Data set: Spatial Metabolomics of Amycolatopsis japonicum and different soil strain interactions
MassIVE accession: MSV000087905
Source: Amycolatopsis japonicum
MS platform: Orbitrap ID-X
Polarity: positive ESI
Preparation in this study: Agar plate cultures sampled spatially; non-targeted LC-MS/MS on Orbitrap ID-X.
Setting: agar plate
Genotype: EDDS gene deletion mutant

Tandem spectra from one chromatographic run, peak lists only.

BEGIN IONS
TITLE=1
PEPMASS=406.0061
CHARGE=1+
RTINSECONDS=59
84.0443 45
89.9401 34
90.9474 41
100.9561 35
101.9636 42
118.9663 45
125.0708 138
141.9832 57
144.9693 58
159.9927 178
175.9509 33
185.0244 61
228.0303 999
END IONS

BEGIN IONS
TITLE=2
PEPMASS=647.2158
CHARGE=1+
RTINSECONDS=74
126.0554 43
138.0549 95
168.0658 30
176.0568 999
186.0759 38
194.0673 334
204.0866 58
320.0999 353
338.1105 119
END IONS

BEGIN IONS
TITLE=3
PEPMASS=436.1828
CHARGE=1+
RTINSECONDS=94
134.0962 999
283.1086 130
314.1505 87
332.1607 110
END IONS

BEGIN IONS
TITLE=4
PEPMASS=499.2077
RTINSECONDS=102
70.0648 83
184.0908 69
185.0934 87
186.1053 48
187.1086 110
223.1084 54
225.0914 919
225.1161 67
225.1702 54
230.0956 145
231.0981 104
243.1018 999
261.1099 49
269.0826 472
287.0922 227
411.1891 60
499.2086 224
END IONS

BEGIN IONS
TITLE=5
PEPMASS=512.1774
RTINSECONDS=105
107.0067 34
114.0920 35
125.0240 39
137.9647 50
141.9602 39
184.0135 126
206.1473 41
238.0609 999
238.0872 54
239.0686 419
240.0769 46
257.0784 75
273.1022 43
283.0591 115
310.1778 49
425.1692 102
END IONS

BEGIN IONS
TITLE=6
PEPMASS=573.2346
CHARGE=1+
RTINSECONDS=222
173.0010 45
183.0342 105
191.0112 69
201.0442 160
217.0632 131
241.0634 93
242.0711 99
259.0737 327
260.0815 55
269.1310 49
283.1107 30
285.1267 32
310.1338 999
313.1208 192
327.1001 48
328.1447 93
346.1543 36
400.1297 209
END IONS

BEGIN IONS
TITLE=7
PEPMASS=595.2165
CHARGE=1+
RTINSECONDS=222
153.9559 66
249.0049 52
252.0292 70
267.9935 40
268.0240 474
285.0276 109
309.0509 308
322.0586 42
327.0617 36
332.1165 51
334.0946 47
349.0817 368
363.0971 140
364.0814 49
378.1205 773
423.1185 999
END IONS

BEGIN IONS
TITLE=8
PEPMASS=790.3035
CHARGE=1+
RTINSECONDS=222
218.0783 369
275.9165 50
290.0088 71
358.0349 862
372.0531 95
376.0458 536
378.1219 83
387.0739 137
390.0590 70
405.0864 176
417.0734 101
423.1226 161
445.1045 556
446.1120 162
463.1147 999
475.5720 60
556.1661 59
573.2135 480
617.2034 329
END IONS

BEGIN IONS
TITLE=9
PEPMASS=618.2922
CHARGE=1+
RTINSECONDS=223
121.1216 41
173.0007 78
183.0349 88
241.0636 141
242.0708 149
259.0726 80
269.1323 57
275.2053 45
303.3004 51
310.1347 999
313.1220 120
328.1437 59
362.6939 44
390.1377 49
400.1300 574
END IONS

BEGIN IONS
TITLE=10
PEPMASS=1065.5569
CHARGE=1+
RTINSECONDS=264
155.0816 100
200.1382 123
228.1339 77
231.0978 364
237.0383 37
268.1659 47
281.9775 36
297.1916 44
318.1298 52
325.1880 90
326.9720 37
327.2024 73
415.1826 69
472.2059 133
491.2632 70
509.2725 92
585.2780 42
594.3682 58
651.3815 41
721.3481 55
739.3627 999
757.4035 41
1065.5564 250
END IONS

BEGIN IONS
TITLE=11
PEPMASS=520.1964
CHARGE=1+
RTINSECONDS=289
86.0966 228
122.0605 999
132.0915 53
132.1026 193
152.1083 59
170.0641 328
198.1131 101
261.1469 224
264.2838 57
END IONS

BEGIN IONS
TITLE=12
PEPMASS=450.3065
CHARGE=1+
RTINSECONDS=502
84.0447 999
96.0448 297
97.0292 34
109.0293 54
126.0556 617
127.0397 37
144.0665 757
162.0761 35
280.2297 344
292.2297 168
340.2513 142
358.2617 287
END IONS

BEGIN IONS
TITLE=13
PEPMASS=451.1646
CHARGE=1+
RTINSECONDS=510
83.0494 288
117.0105 232
135.0214 53
147.0218 165
165.0323 391
175.0167 437
181.0267 103
230.9559 46
231.0797 135
275.0704 175
313.1224 83
321.0305 90
331.1334 999
377.0944 191
381.2544 55
387.1958 201
395.1060 314
433.1580 118
451.1685 171
END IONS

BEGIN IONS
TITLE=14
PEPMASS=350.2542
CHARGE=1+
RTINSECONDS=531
87.0621 243
91.0206 164
105.0727 434
109.0315 111
115.0935 665
117.0725 62
133.1042 830
135.0837 192
143.0887 611
156.1210 65
171.1199 999
270.0099 44
END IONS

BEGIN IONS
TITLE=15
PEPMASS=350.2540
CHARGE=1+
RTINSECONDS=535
87.0624 250
91.0208 217
94.1002 50
105.0729 605
107.0524 86
109.0314 247
115.0936 884
117.0726 59
133.1043 999
135.0834 242
143.0886 716
156.1200 57
171.1202 992
350.2559 57
END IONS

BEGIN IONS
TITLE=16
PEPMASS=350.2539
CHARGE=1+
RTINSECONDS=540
91.0207 38
105.0728 421
107.0524 56
109.0314 156
115.0937 139
133.1043 999
135.0834 137
143.0888 425
156.1201 73
171.1201 683
END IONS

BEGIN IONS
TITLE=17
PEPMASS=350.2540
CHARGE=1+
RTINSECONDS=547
87.0624 45
91.0206 70
105.0728 408
107.0520 58
109.0314 156
115.0938 143
128.0890 32
133.1042 999
135.0835 179
143.0886 446
156.1203 86
171.1201 787
218.1585 36
350.2542 40
END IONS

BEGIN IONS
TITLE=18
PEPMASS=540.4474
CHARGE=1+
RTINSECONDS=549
89.0601 999
133.0867 602
177.1132 134
211.7500 47
327.2043 540
336.8804 47
413.2976 58
END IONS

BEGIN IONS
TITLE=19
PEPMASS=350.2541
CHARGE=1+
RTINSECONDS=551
75.0260 34
77.0412 40
87.0622 231
91.0207 154
105.0728 448
107.0523 78
109.0315 187
115.0937 761
117.0731 86
121.0671 36
126.9991 31
133.1042 923
135.0835 158
143.0887 603
144.1196 42
151.1119 34
156.1206 84
171.1201 999
218.1582 32
230.2684 32
290.1995 31
305.6788 32
END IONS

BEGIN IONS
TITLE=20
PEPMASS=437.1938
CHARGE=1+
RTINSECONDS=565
75.3429 54
89.0599 178
139.7279 61
139.7408 59
303.1231 170
437.1971 999
END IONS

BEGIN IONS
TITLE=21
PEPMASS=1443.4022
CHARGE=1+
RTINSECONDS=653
149.0448 269
186.8870 44
221.0849 106
223.0649 92
225.0427 133
227.0234 71
239.0940 55
245.8893 49
268.9790 156
281.0522 204
285.0106 484
286.0113 155
287.0087 64
299.0625 494
300.0633 134
301.0603 70
324.9867 85
341.0172 143
344.9722 60
355.0704 999
356.0711 369
357.0680 191
359.0291 523
360.0294 204
361.0286 61
371.1027 173
373.0851 64
415.0363 74
429.0900 361
430.0902 158
431.0920 83
528.1131 49
656.1093 62
1060.6121 56
END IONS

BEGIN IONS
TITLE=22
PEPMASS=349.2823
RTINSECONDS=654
73.0281 123
89.0595 360
128.9942 47
133.0856 66
349.2832 999
END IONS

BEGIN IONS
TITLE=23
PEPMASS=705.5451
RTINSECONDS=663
87.0451 104
89.0608 999
90.0642 252
91.0653 99
133.0878 519
134.0913 208
135.0926 89
177.1150 85
178.1186 55
179.1205 31
504.3197 48
505.3208 139
506.3236 157
END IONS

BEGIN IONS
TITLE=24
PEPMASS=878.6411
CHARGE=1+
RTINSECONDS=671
117.0920 42
131.0710 72
133.0868 999
175.0977 61
177.1134 238
221.1399 61
265.1670 43
283.1795 34
309.1936 47
353.2198 35
679.4170 323
878.6448 154
END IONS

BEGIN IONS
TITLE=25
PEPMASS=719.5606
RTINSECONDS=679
87.0450 99
89.0607 999
90.0642 241
91.0653 87
133.0877 542
134.0913 243
135.0928 79
177.1149 76
178.1183 59
504.3195 51
505.3205 169
506.3232 145
END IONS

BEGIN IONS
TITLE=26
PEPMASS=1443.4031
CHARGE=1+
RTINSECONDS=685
149.0443 263
167.0555 82
221.0841 106
223.0641 71
225.0428 170
239.0956 61
268.9788 160
269.9774 44
281.0511 248
282.0506 61
285.0096 524
286.0099 104
287.0081 80
299.0616 475
300.0620 127
301.0596 81
303.0204 40
324.9852 48
341.0172 196
342.0172 73
344.9753 55
355.0691 999
356.0699 357
357.0674 235
359.0276 586
360.0281 187
361.0250 91
371.1007 201
372.1029 81
373.0966 57
415.0373 56
429.0879 266
430.0893 139
431.0863 90
445.1197 64
503.1044 47
END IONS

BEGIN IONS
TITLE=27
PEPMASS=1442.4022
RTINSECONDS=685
149.0444 186
167.0549 63
221.0842 92
223.0634 71
225.0432 134
227.0228 37
239.0946 65
268.9784 167
281.0510 249
285.0099 520
299.0616 465
303.0201 51
324.9856 65
341.0172 246
342.9981 34
344.9764 68
355.0691 999
359.0274 584
371.1005 231
373.0804 69
415.0364 82
429.0881 303
445.1202 94
503.1069 37
END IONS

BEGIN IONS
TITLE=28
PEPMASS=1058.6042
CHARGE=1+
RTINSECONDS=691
149.0452 64
209.1170 302
226.0409 59
237.1126 999
293.1755 578
320.9683 74
731.4031 209
END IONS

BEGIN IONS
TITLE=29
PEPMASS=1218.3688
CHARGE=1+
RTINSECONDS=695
131.8591 44
133.0515 45
149.0448 184
167.0554 105
221.0847 64
223.0620 70
225.0432 108
268.9788 174
269.9780 60
270.9775 73
281.0524 201
282.0550 62
285.0108 457
286.0116 68
299.0623 413
299.1620 59
300.0626 101
301.0597 76
303.0221 82
341.0174 155
342.0164 61
355.0706 999
356.0709 460
357.0689 201
359.0294 522
360.0287 170
371.1013 208
372.1060 102
392.0632 61
429.0902 266
430.0889 131
431.0872 63
445.1224 68
447.1202 80
618.9391 64
668.9323 68
END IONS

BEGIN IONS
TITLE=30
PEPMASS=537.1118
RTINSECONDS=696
281.2954 340
282.2792 999
299.3061 336
END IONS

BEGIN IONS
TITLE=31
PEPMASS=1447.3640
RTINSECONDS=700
149.0445 46
160.8105 27
160.8271 17
167.0552 15
221.0840 15
225.0425 33
268.9784 27
281.0518 51
282.0514 21
283.0486 16
285.0102 81
286.0106 40
287.0084 39
288.0063 16
299.0622 77
300.0631 47
301.0600 36
341.0186 35
342.0203 22
343.0133 25
355.0699 151
356.0705 102
357.0679 117
358.0675 36
359.0281 82
360.0283 50
361.0262 69
362.0276 19
371.1001 31
372.1029 21
373.0976 21
429.0880 29
430.0901 39
431.0873 43
432.0879 21
1447.3562 999
END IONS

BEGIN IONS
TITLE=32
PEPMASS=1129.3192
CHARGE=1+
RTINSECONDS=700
149.0449 618
150.0446 71
167.0551 180
221.0851 649
222.0852 142
223.0830 88
225.0432 335
226.0436 69
227.0218 129
239.0953 509
240.0969 70
241.0920 89
281.0524 348
282.0515 136
285.0116 286
286.0116 69
287.0096 102
295.1039 137
299.0626 700
300.0642 235
301.0609 189
309.3290 80
341.0202 170
342.0187 81
344.9774 79
355.0704 999
356.0716 419
357.0685 303
359.0291 601
360.0298 254
361.0265 228
415.0352 147
418.9944 114
429.0910 383
430.0898 258
431.0861 211
END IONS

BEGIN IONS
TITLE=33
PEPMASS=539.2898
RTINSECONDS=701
89.0594 49
133.0859 34
281.2961 185
282.2795 404
282.3033 162
283.2836 999
284.2863 634
299.3067 158
300.3099 347
301.3126 210
539.2913 559
END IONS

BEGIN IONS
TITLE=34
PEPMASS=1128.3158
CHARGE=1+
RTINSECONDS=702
149.0444 387
167.0550 98
221.0613 40
221.0842 548
225.0429 368
227.0220 102
239.0945 400
268.9785 102
281.0511 402
283.0300 35
285.0094 287
295.1042 117
299.0618 665
324.9861 72
341.0173 236
342.9978 58
344.9765 171
355.0695 999
359.0280 584
363.2906 32
369.1219 43
394.7595 31
400.9830 62
415.0365 181
418.9949 83
429.0886 529
475.0073 37
497.3230 31
503.1073 99
553.3765 32
565.3564 36
END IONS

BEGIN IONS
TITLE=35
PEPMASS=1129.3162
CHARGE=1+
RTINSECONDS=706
149.0448 718
150.0459 108
167.0549 243
221.0847 771
222.0853 182
223.0814 103
225.0433 513
226.0433 76
227.0228 122
239.0954 591
240.0966 170
268.9783 87
281.0519 415
282.0514 96
285.0101 439
286.0104 82
295.1059 76
299.0624 885
300.0628 323
301.0603 224
341.0181 296
343.0165 104
344.9763 141
355.0699 999
356.0710 473
357.0678 475
359.0287 709
360.0293 319
361.0275 206
400.9850 81
415.0385 167
417.0352 93
418.9962 166
429.0901 564
430.0883 225
431.0884 284
END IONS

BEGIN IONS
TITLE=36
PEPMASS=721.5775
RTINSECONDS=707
347.2978 55
397.2182 33
397.2815 999
END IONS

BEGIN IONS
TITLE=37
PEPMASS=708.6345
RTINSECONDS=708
87.0447 41
89.0608 999
117.0921 36
133.0879 631
177.1152 140
239.1530 52
283.1798 46
327.1609 39
327.2069 629
383.1441 47
439.2114 182
495.2741 540
551.3379 323
607.4005 210
663.4648 202
708.6365 139
END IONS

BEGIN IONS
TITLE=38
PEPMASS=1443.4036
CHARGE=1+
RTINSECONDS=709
149.0445 360
167.0552 83
221.0842 129
223.0630 85
225.0429 204
239.0948 90
268.9783 180
269.9790 70
270.9754 77
281.0513 230
282.0528 101
283.0494 80
285.0100 539
286.0107 216
287.0081 183
299.0622 504
300.0628 230
301.0598 185
341.0178 204
342.0178 127
343.0143 124
344.9746 77
355.0696 999
356.0704 577
357.0677 544
358.0669 131
359.0278 550
360.0285 288
361.0268 315
371.1013 175
372.1012 152
373.0981 121
429.0892 275
430.0890 192
431.0876 196
432.0894 78
END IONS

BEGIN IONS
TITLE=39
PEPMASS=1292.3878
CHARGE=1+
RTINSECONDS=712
116.1162 50
149.0450 245
167.0562 110
225.0454 128
268.9777 177
281.0527 202
285.0103 414
286.0099 95
299.0628 357
341.0181 220
342.9966 83
355.0703 999
356.0710 442
359.0293 446
360.0270 141
371.1027 169
373.0772 93
429.0906 336
430.0898 125
522.1437 93
589.5090 88
804.9625 94
END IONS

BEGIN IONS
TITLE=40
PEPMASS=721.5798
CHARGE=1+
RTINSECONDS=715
347.2977 42
397.2179 34
397.2816 999
END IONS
